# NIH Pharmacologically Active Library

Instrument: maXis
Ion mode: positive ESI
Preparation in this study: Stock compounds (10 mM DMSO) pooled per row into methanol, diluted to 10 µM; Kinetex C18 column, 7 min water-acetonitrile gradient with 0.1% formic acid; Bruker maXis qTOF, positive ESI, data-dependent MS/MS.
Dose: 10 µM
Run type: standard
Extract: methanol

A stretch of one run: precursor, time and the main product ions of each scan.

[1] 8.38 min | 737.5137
m_z: [353.8204, 383.1428, 439.2032, 495.2575, 496.2748, 497.2808, 551.3255, 554.5375, 566.1041, 735.4665]
height: [417, 417, 450, 702, 536, 450, 1000, 344, 338, 669]

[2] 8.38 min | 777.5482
m_z: [114.0933, 383.1419, 495.2632, 496.2654, 607.3776, 608.4056, 663.4421, 775.5120, 775.5529, 777.5549]
height: [853, 328, 1000, 348, 343, 441, 490, 480, 363, 348]

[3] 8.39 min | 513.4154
m_z: [184.8836, 253.1602, 273.8044, 300.1548, 312.7675, 354.4379, 395.4649, 479.9923, 511.4091, 513.4106]
height: [79, 94, 83, 81, 107, 88, 98, 85, 123, 1000]

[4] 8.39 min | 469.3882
m_z: [215.2733, 245.1459, 252.8690, 267.1204, 269.2325, 282.1535, 306.1536, 314.8196, 351.3233, 423.1739]
height: [869, 848, 761, 804, 761, 783, 826, 826, 826, 1000]

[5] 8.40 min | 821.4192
m_z: [158.0938, 161.1069, 162.1240, 163.1117, 384.1476, 685.4318, 686.4316, 687.4326, 703.4661, 796.7637]
height: [643, 309, 155, 134, 134, 1000, 457, 161, 152, 146]

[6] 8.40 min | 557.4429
m_z: [158.9559, 193.1942, 207.1340, 271.1694, 284.2336, 287.1436, 419.9005, 464.3408, 525.3100, 557.4387]
height: [192, 167, 135, 163, 167, 163, 152, 152, 145, 1000]

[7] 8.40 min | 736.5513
m_z: [439.1928, 495.2588, 496.2595, 668.3092, 675.3306, 693.3877, 722.3749, 733.5435, 734.4730, 734.5460]
height: [838, 542, 500, 387, 394, 373, 416, 683, 465, 1000]

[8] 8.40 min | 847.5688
m_z: [185.1067, 186.0916, 186.1273, 187.0880, 188.1080, 439.2053, 608.3999, 685.4287, 845.1188, 845.5354]
height: [1000, 224, 399, 180, 191, 346, 211, 584, 222, 175]

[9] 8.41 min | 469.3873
m_z: [130.9879, 147.0714, 168.0771, 172.8664, 184.0781, 245.0682, 337.2753, 423.2315, 467.3811, 469.3855]
height: [156, 167, 175, 171, 152, 160, 179, 163, 171, 1000]

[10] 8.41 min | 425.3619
m_z: [129.9830, 163.0727, 203.1488, 377.2439, 393.2696, 407.2944, 408.3071, 423.2560, 423.3204, 425.3594]
height: [222, 206, 206, 303, 257, 595, 218, 234, 1000, 806]

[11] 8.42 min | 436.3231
m_z: [268.1463, 363.1205, 365.2262, 380.2533, 380.9712, 404.2610, 406.2712, 420.2899, 421.2966, 436.3184]
height: [53, 55, 79, 159, 51, 77, 126, 154, 68, 1000]

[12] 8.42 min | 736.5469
m_z: [258.2112, 439.1944, 495.2741, 497.2809, 513.7736, 620.6586, 647.4261, 648.3980, 693.4196, 734.5500]
height: [901, 971, 857, 1000, 800, 772, 986, 800, 943, 829]

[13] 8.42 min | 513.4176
m_z: [101.1313, 147.1128, 185.1355, 196.1296, 207.0997, 267.2019, 287.1876, 387.2595, 426.7809, 511.3900]
height: [565, 463, 556, 426, 398, 426, 398, 444, 408, 1000]

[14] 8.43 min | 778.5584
m_z: [114.0906, 281.0381, 429.2268, 439.1929, 495.2640, 511.3897, 607.3879, 664.3997, 743.4703, 778.5579]
height: [686, 407, 357, 493, 914, 386, 1000, 393, 407, 400]

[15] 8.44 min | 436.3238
m_z: [324.1910, 351.2122, 352.2191, 364.2161, 380.2520, 381.2591, 406.2702, 420.2862, 421.2919, 436.3192]
height: [62, 42, 62, 81, 117, 106, 66, 151, 125, 1000]

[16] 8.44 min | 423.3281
m_z: [174.9876, 265.1123, 277.1581, 278.0843, 367.2440, 391.2668, 393.2805, 407.2918, 408.2914, 423.3229]
height: [73, 76, 76, 115, 79, 166, 139, 366, 217, 1000]

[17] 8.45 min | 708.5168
m_z: [383.1478, 439.2074, 495.2631, 496.2633, 551.3314, 552.3292, 607.3871, 608.3949, 663.4605, 705.4570]
height: [336, 668, 826, 769, 907, 263, 1000, 502, 368, 352]

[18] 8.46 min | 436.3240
m_z: [146.0429, 149.1306, 198.0021, 279.2399, 364.2393, 380.2573, 403.0584, 420.2791, 421.2870, 436.3225]
height: [202, 182, 182, 211, 194, 247, 190, 405, 300, 1000]

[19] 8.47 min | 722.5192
m_z: [383.1350, 439.2039, 440.2029, 495.2577, 496.2668, 551.3262, 607.3893, 663.4794, 685.4340, 686.4393]
height: [43, 83, 32, 106, 41, 99, 48, 32, 1000, 217]

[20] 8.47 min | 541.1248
m_z: [140.0160, 188.1106, 205.1115, 245.7673, 283.0374, 283.2689, 301.0631, 539.3480, 539.4569, 541.1169]
height: [165, 151, 168, 146, 201, 157, 198, 149, 160, 1000]

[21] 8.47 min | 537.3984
m_z: [147.0659, 148.0631, 167.0560, 226.0473, 269.1452, 281.0431, 282.0450, 299.0592, 301.0660, 344.9681]
height: [896, 344, 344, 487, 344, 786, 558, 1000, 513, 584]

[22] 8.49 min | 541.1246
m_z: [151.9655, 158.9610, 208.0374, 283.0474, 301.0659, 496.8214, 521.3215, 525.4698, 538.3462, 538.4012]
height: [588, 683, 683, 1000, 741, 659, 600, 600, 941, 882]

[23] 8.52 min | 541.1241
m_z: [78.8789, 223.0818, 224.0669, 281.7559, 283.0419, 301.0625, 497.2859, 538.3834, 539.4362, 541.1183]
height: [482, 482, 474, 482, 649, 482, 597, 500, 719, 1000]

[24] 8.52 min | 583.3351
m_z: [129.9875, 134.0996, 200.0936, 243.9321, 338.2885, 385.2603, 435.2599, 575.2802, 581.3747, 583.3293]
height: [246, 246, 237, 261, 242, 251, 246, 261, 275, 1000]

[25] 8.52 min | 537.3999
m_z: [71.8769, 92.9337, 148.0626, 226.9482, 281.0446, 281.0702, 285.0026, 417.0261, 535.3222, 537.3930]
height: [269, 284, 299, 318, 378, 269, 279, 274, 299, 1000]

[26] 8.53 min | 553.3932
m_z: [122.0965, 129.9890, 285.0105, 298.3464, 434.0750, 455.3584, 550.6289, 551.3605, 551.6334, 553.3867]
height: [131, 103, 72, 69, 71, 65, 140, 123, 101, 1000]

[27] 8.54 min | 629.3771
m_z: [170.1510, 304.1627, 363.1730, 401.2069, 405.7046, 565.4099, 626.3201, 626.4002, 626.6257, 629.3743]
height: [99, 135, 121, 107, 107, 155, 103, 190, 103, 1000]

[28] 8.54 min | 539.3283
m_z: [129.9857, 197.9790, 308.7096, 352.8487, 441.2131, 497.2756, 498.2854, 499.2824, 536.3134, 537.3987]
height: [100, 134, 81, 80, 273, 1000, 640, 180, 103, 113]

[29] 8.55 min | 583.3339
m_z: [441.2179, 442.2211, 443.1999, 497.2767, 498.2761, 499.2464, 539.3271, 540.3246, 541.3331, 581.3678]
height: [322, 266, 172, 1000, 730, 292, 506, 251, 191, 405]

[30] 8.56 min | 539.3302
m_z: [235.0467, 385.1482, 441.2134, 442.2161, 497.2791, 498.2796, 499.2797, 500.2802, 537.4044, 539.3323]
height: [47, 62, 361, 73, 1000, 253, 57, 57, 55, 92]

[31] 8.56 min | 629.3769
m_z: [117.0880, 185.8814, 197.9796, 239.2366, 291.1041, 363.1718, 364.1650, 387.2368, 592.3782, 629.3693]
height: [73, 70, 85, 76, 70, 172, 73, 69, 84, 1000]

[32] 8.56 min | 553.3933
m_z: [111.0387, 123.0901, 129.9923, 134.0931, 155.0682, 416.1781, 551.3575, 551.4304, 551.6312, 553.3864]
height: [150, 158, 141, 166, 152, 141, 371, 183, 321, 1000]

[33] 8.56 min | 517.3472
m_z: [251.0438, 252.0469, 252.1991, 253.0533, 254.9280, 307.1080, 308.1113, 363.1687, 364.1698, 515.3477]
height: [1000, 304, 87, 137, 93, 436, 100, 383, 135, 161]

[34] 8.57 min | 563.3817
m_z: [114.9549, 185.1115, 226.9487, 251.0475, 307.0991, 363.1661, 505.3414, 561.3130, 561.3608, 561.4037]
height: [391, 370, 587, 536, 652, 920, 399, 681, 1000, 892]

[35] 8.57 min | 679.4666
m_z: [122.0962, 125.0856, 439.2003, 457.2964, 495.2443, 551.3156, 551.3721, 607.3910, 677.4398, 679.4594]
height: [308, 224, 272, 212, 244, 376, 236, 324, 544, 1000]

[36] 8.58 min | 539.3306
m_z: [94.0655, 129.9872, 441.2155, 488.8156, 490.2777, 497.2748, 498.2784, 499.2860, 537.3309, 537.3962]
height: [83, 88, 199, 89, 94, 1000, 247, 164, 93, 134]

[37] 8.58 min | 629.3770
m_z: [233.0914, 255.9392, 320.8630, 360.1948, 445.2709, 625.0353, 626.3267, 626.3848, 627.3912, 627.4660]
height: [621, 703, 783, 729, 703, 743, 635, 1000, 675, 662]

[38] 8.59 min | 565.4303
m_z: [122.0950, 134.9979, 158.9604, 226.9493, 277.1281, 308.1213, 439.2852, 509.9148, 523.3858, 563.3682]
height: [111, 101, 117, 213, 103, 117, 99, 119, 147, 1000]

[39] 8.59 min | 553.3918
m_z: [141.0516, 142.0082, 270.2888, 304.1895, 323.1525, 331.1625, 550.6293, 551.2288, 551.3626, 553.3856]
height: [239, 239, 270, 230, 216, 234, 306, 212, 1000, 919]

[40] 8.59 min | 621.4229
m_z: [129.9876, 153.0891, 216.9239, 340.3788, 449.2234, 495.2613, 510.3869, 524.9322, 537.3032, 619.4121]
height: [714, 700, 700, 729, 729, 1000, 714, 729, 829, 786]

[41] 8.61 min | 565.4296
m_z: [94.0560, 117.0924, 234.1749, 275.8775, 277.1385, 303.1634, 339.0770, 563.3765, 563.4780, 563.8248]
height: [125, 283, 149, 125, 125, 131, 131, 1000, 181, 131]

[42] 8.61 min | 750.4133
m_z: [546.2223, 693.3428, 694.3515, 695.3387, 696.3397, 709.3776, 710.3793, 711.3823, 712.3712, 713.3525]
height: [74, 388, 143, 141, 81, 1000, 377, 380, 105, 91]

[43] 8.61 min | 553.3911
m_z: [123.1145, 129.9879, 144.0771, 361.2766, 509.3811, 547.1251, 550.6163, 551.3690, 551.6215, 553.3930]
height: [272, 489, 261, 294, 322, 261, 400, 406, 511, 1000]

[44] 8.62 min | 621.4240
m_z: [246.1856, 383.1197, 383.1548, 439.2022, 495.2648, 566.7114, 619.4103, 619.4301, 619.7482, 621.4178]
height: [116, 125, 118, 201, 141, 139, 190, 137, 134, 1000]

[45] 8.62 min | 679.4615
m_z: [135.1161, 183.1724, 439.1934, 440.1939, 495.2522, 537.4000, 553.3423, 607.3850, 677.4376, 679.4612]
height: [196, 211, 211, 263, 385, 248, 196, 244, 556, 1000]

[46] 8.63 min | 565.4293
m_z: [109.0990, 122.0955, 148.0051, 226.9565, 285.3029, 428.7090, 482.2690, 522.3649, 563.3221, 563.3735]
height: [100, 131, 104, 135, 100, 109, 102, 109, 104, 1000]

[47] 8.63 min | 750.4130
m_z: [147.1154, 441.2899, 538.0063, 671.4907, 693.3514, 695.3578, 709.3784, 710.3781, 711.3771, 712.3713]
height: [115, 133, 129, 131, 183, 148, 1000, 304, 606, 168]

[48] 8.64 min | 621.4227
m_z: [201.0839, 224.9417, 419.2297, 511.2652, 537.3833, 573.3507, 592.3452, 596.0374, 619.4169, 621.4162]
height: [118, 111, 159, 152, 114, 116, 111, 109, 418, 1000]

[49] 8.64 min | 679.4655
m_z: [111.0389, 158.9667, 224.8879, 252.8637, 270.9772, 351.7317, 551.3332, 676.4823, 677.4373, 679.4582]
height: [138, 146, 136, 130, 165, 162, 176, 125, 327, 1000]

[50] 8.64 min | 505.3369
m_z: [133.1017, 159.1123, 197.9800, 308.8004, 371.1688, 465.3111, 501.4124, 502.4232, 503.3265, 503.4078]
height: [775, 634, 746, 676, 690, 873, 803, 930, 1000, 902]

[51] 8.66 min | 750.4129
m_z: [236.1343, 253.0849, 471.0829, 653.3242, 687.1301, 695.3503, 709.3810, 710.3848, 711.3792, 712.3789]
height: [161, 225, 182, 176, 182, 207, 1000, 602, 432, 608]

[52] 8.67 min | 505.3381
m_z: [128.0323, 149.1281, 184.8976, 207.1145, 371.2909, 420.4810, 467.3073, 469.4600, 503.4129, 505.3333]
height: [245, 245, 226, 255, 231, 236, 231, 236, 410, 1000]

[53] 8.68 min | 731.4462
m_z: [244.1496, 357.0885, 619.3073, 620.3192, 674.3676, 675.3826, 676.3701, 686.4269, 687.4255, 728.4768]
height: [290, 498, 739, 1000, 290, 816, 367, 382, 454, 343]

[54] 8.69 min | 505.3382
m_z: [191.0092, 210.1006, 213.0769, 259.9377, 343.2246, 393.9265, 463.2946, 465.3095, 503.3113, 505.3320]
height: [128, 149, 146, 152, 146, 134, 149, 134, 289, 1000]

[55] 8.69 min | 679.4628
m_z: [107.9642, 311.1292, 383.1416, 414.8581, 439.1967, 545.3925, 607.3940, 676.9418, 677.4211, 679.4556]
height: [283, 259, 263, 259, 278, 288, 273, 346, 458, 1000]

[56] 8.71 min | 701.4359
m_z: [158.9623, 226.9515, 628.4344, 645.3654, 646.3610, 647.4266, 681.7250, 699.4743, 699.7090, 701.4276]
height: [190, 86, 84, 136, 97, 92, 97, 147, 88, 1000]

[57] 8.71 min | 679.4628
m_z: [149.0892, 399.1993, 496.2593, 511.2595, 567.3294, 567.9199, 584.4022, 646.9506, 677.4444, 679.4578]
height: [206, 210, 217, 292, 253, 210, 217, 217, 513, 1000]

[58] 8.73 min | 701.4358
m_z: [142.9474, 226.9489, 265.9632, 277.1559, 564.3654, 585.4008, 645.3503, 670.7804, 683.1210, 701.4344]
height: [104, 169, 118, 108, 163, 135, 169, 118, 108, 1000]

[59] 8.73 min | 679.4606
m_z: [323.1003, 343.0737, 455.1968, 456.2065, 496.2762, 511.2635, 551.3318, 568.3254, 677.4666, 679.4615]
height: [147, 215, 203, 162, 176, 285, 159, 188, 215, 1000]

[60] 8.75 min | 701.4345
m_z: [132.9914, 149.1136, 158.9692, 226.9492, 245.1373, 279.0969, 297.0020, 671.9696, 699.5303, 701.4245]
height: [182, 185, 196, 236, 196, 196, 189, 236, 240, 1000]

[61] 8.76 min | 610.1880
m_z: [133.9848, 239.0962, 266.9975, 281.0474, 285.0145, 299.0649, 355.0668, 357.0547, 608.4136, 608.5070]
height: [203, 226, 388, 375, 368, 679, 250, 257, 1000, 203]

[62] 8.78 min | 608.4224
m_z: [147.0679, 226.9524, 239.0915, 266.9993, 281.0485, 285.0083, 299.0619, 355.0677, 400.9846, 608.4171]
height: [106, 95, 125, 108, 214, 142, 98, 128, 124, 1000]

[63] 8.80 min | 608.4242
m_z: [149.0422, 239.0918, 266.9966, 281.0515, 285.0063, 299.0573, 326.9677, 355.0673, 400.9831, 608.4164]
height: [68, 84, 133, 98, 72, 81, 72, 90, 88, 1000]

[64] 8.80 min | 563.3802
m_z: [115.1106, 226.9489, 284.2006, 424.2563, 441.2357, 449.8651, 560.4696, 561.3951, 561.5094, 563.3729]
height: [75, 154, 77, 79, 77, 93, 89, 108, 92, 1000]

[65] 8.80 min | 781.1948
m_z: [122.0943, 224.0571, 283.0575, 357.0686, 512.5027, 777.5834, 779.2104, 779.4698, 779.5255, 781.1847]
height: [521, 292, 284, 214, 207, 258, 225, 207, 321, 1000]

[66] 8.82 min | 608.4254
m_z: [147.0640, 149.0421, 221.0806, 266.9985, 281.0517, 285.0066, 299.0579, 355.0704, 356.0697, 400.9834]
height: [658, 670, 533, 670, 559, 774, 636, 1000, 403, 394]

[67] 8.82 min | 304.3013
m_z: [52.0121, 91.0597, 128.9887, 145.0987, 154.8276, 200.1077, 204.1742, 212.0934, 212.2335, 262.1239]
height: [311, 605, 294, 272, 244, 294, 328, 328, 1000, 233]

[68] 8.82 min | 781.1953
m_z: [122.0936, 198.1893, 343.0055, 344.0236, 357.0621, 608.4149, 687.4992, 769.8370, 779.5063, 781.1864]
height: [529, 122, 192, 114, 169, 118, 116, 116, 133, 1000]

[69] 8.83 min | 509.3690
m_z: [204.9599, 269.1380, 336.8076, 442.7248, 467.3096, 468.3083, 469.3346, 506.3398, 507.3194, 509.3614]
height: [491, 472, 454, 528, 713, 500, 546, 685, 991, 1000]

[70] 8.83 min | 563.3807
m_z: [67.9153, 109.0861, 138.9086, 226.9455, 295.0971, 303.1903, 394.0415, 520.2952, 561.3680, 563.3730]
height: [148, 129, 129, 138, 135, 138, 135, 145, 418, 1000]

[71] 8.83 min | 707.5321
m_z: [107.0716, 122.0958, 123.0945, 362.1832, 418.2487, 474.3079, 530.3717, 669.4268, 669.4574, 669.4640]
height: [181, 1000, 131, 176, 296, 479, 126, 117, 96, 114]

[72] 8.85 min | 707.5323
m_z: [122.0954, 123.0946, 306.1208, 418.2465, 474.3057, 530.3692, 531.3702, 586.4342, 669.4258, 705.4733]
height: [1000, 167, 101, 342, 392, 142, 124, 219, 155, 131]

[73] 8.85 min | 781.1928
m_z: [67.0439, 122.0972, 181.1091, 197.1066, 322.7126, 669.5974, 750.1668, 777.5665, 779.5506, 781.1895]
height: [360, 772, 448, 618, 419, 419, 419, 522, 390, 1000]

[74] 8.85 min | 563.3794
m_z: [158.9594, 159.1168, 185.1086, 226.9470, 356.0666, 386.9270, 521.3561, 559.4230, 560.3835, 561.3665]
height: [431, 347, 396, 750, 347, 368, 361, 382, 340, 1000]

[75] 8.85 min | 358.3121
m_z: [225.1501, 245.1806, 272.1981, 330.2613, 342.2704, 342.3094, 343.2818, 356.2319, 356.3145, 358.3077]
height: [182, 174, 196, 182, 246, 192, 352, 189, 185, 1000]

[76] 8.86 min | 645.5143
m_z: [265.8926, 319.2501, 479.2826, 530.3788, 535.3422, 581.3647, 608.3069, 608.4141, 609.4212, 643.9334]
height: [45, 47, 53, 68, 68, 51, 46, 1000, 155, 55]

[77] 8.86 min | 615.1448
m_z: [149.0424, 223.0779, 224.0803, 267.0012, 283.0476, 285.0164, 356.0698, 357.0654, 612.9106, 615.1383]
height: [392, 406, 369, 392, 447, 410, 701, 1000, 424, 825]

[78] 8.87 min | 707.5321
m_z: [122.0948, 123.0908, 131.9926, 416.2314, 418.2489, 419.2521, 474.3151, 530.3689, 531.3755, 586.4366]
height: [1000, 224, 127, 131, 274, 259, 567, 203, 164, 207]

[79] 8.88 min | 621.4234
m_z: [198.1451, 237.1046, 315.0502, 317.0555, 333.0671, 335.0637, 521.2175, 522.2280, 523.2101, 621.4141]
height: [122, 161, 131, 189, 147, 122, 147, 136, 294, 1000]

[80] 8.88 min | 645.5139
m_z: [130.0003, 158.9616, 176.0057, 304.9822, 595.8622, 607.3984, 608.4189, 609.4199, 643.4080, 643.4705]
height: [120, 160, 135, 133, 138, 115, 1000, 378, 133, 160]

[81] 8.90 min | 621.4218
m_z: [119.9679, 315.0547, 318.0425, 333.0663, 335.0645, 345.1440, 424.1420, 521.2251, 619.4012, 621.4176]
height: [177, 577, 177, 406, 246, 174, 208, 334, 481, 1000]

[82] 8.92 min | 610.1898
m_z: [147.0654, 221.0797, 267.0035, 281.0468, 285.0058, 355.0657, 357.0664, 400.9709, 418.9899, 608.4171]
height: [411, 344, 401, 458, 295, 424, 265, 246, 316, 1000]

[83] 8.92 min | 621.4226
m_z: [299.0199, 301.0156, 315.0544, 317.0574, 335.0698, 521.2219, 523.2211, 618.1396, 618.4223, 621.4135]
height: [172, 222, 287, 303, 193, 167, 212, 196, 198, 1000]

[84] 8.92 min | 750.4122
m_z: [113.0591, 387.2232, 562.0342, 684.1796, 693.3521, 695.3621, 709.3777, 710.3839, 711.3751, 712.3742]
height: [79, 113, 85, 86, 173, 119, 1000, 444, 362, 173]

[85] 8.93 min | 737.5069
m_z: [159.9716, 215.1394, 226.9451, 243.0722, 555.7242, 706.4955, 735.4789, 735.5162, 735.7252, 737.5015]
height: [266, 256, 435, 246, 242, 290, 850, 628, 280, 1000]

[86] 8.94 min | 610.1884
m_z: [147.0637, 149.0426, 221.0833, 239.0917, 281.0494, 285.0067, 286.0075, 355.0687, 400.9814, 608.4058]
height: [494, 414, 757, 477, 339, 544, 431, 1000, 339, 352]

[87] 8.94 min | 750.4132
m_z: [301.2086, 333.0652, 654.3129, 693.3489, 695.3515, 709.3793, 710.3824, 711.3779, 712.3807, 713.3866]
height: [101, 100, 93, 245, 92, 1000, 423, 550, 223, 89]

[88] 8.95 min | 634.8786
m_z: [158.9633, 226.9509, 281.0490, 309.2866, 362.9243, 390.2234, 428.3172, 586.3387, 589.4176, 632.4045]
height: [1000, 362, 349, 355, 329, 322, 303, 342, 388, 744]

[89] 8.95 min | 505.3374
m_z: [76.8872, 135.1000, 140.0844, 231.7689, 271.0426, 340.1152, 445.3433, 503.3080, 503.4038, 505.3315]
height: [178, 140, 140, 153, 150, 143, 143, 171, 171, 1000]

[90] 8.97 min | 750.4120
m_z: [333.0648, 653.3351, 679.4614, 693.3469, 694.3416, 695.3488, 709.3775, 710.3843, 711.3791, 712.3827]
height: [70, 76, 61, 323, 81, 114, 1000, 432, 714, 202]

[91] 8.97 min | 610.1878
m_z: [147.0665, 149.0444, 221.0884, 239.0921, 266.9959, 281.0472, 285.0085, 299.0630, 355.0648, 608.4243]
height: [401, 285, 614, 696, 614, 517, 662, 314, 512, 1000]

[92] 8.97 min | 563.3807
m_z: [90.9752, 207.1461, 226.9533, 443.3333, 499.2925, 525.4120, 560.5117, 561.3579, 561.8549, 563.3748]
height: [168, 159, 337, 152, 159, 159, 159, 249, 155, 1000]

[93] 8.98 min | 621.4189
m_z: [94.0656, 129.9901, 216.9506, 262.8606, 340.3541, 470.3446, 553.1754, 591.3953, 619.4037, 621.4165]
height: [139, 126, 136, 124, 134, 121, 116, 134, 349, 1000]

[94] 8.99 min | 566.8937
m_z: [156.2029, 158.9613, 184.8867, 207.8713, 226.9511, 266.0875, 523.3829, 525.4025, 563.3718, 564.3801]
height: [239, 1000, 250, 272, 878, 317, 233, 250, 361, 900]

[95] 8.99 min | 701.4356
m_z: [158.9646, 173.1180, 226.9492, 589.3062, 601.3136, 629.3297, 644.3561, 645.3693, 698.4521, 701.4343]
height: [218, 153, 1000, 158, 169, 204, 391, 626, 187, 204]

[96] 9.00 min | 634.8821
m_z: [90.9794, 158.9617, 226.9494, 265.9589, 303.1492, 311.9346, 586.3475, 593.4102, 595.4969, 631.9317]
height: [442, 1000, 922, 333, 380, 349, 388, 520, 357, 388]

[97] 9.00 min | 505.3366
m_z: [132.0816, 140.0795, 163.1518, 184.8829, 189.1602, 252.8664, 314.2167, 502.4167, 503.4103, 505.3318]
height: [179, 168, 158, 161, 200, 165, 158, 172, 158, 1000]

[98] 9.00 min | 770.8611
m_z: [99.1001, 158.9614, 220.1843, 226.9512, 294.9313, 362.9246, 430.9182, 453.2701, 525.3431, 545.3661]
height: [166, 234, 151, 1000, 249, 234, 157, 163, 172, 157]

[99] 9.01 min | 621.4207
m_z: [147.9980, 158.9644, 263.1389, 273.1345, 457.2339, 566.8928, 619.3959, 619.4238, 619.9082, 621.4185]
height: [194, 197, 180, 183, 201, 204, 412, 232, 170, 1000]

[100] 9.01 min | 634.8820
m_z: [120.0794, 136.9480, 158.9623, 184.9090, 200.8499, 226.9501, 243.9459, 311.2856, 481.3828, 597.9105]
height: [184, 162, 258, 162, 162, 1000, 170, 177, 166, 170]
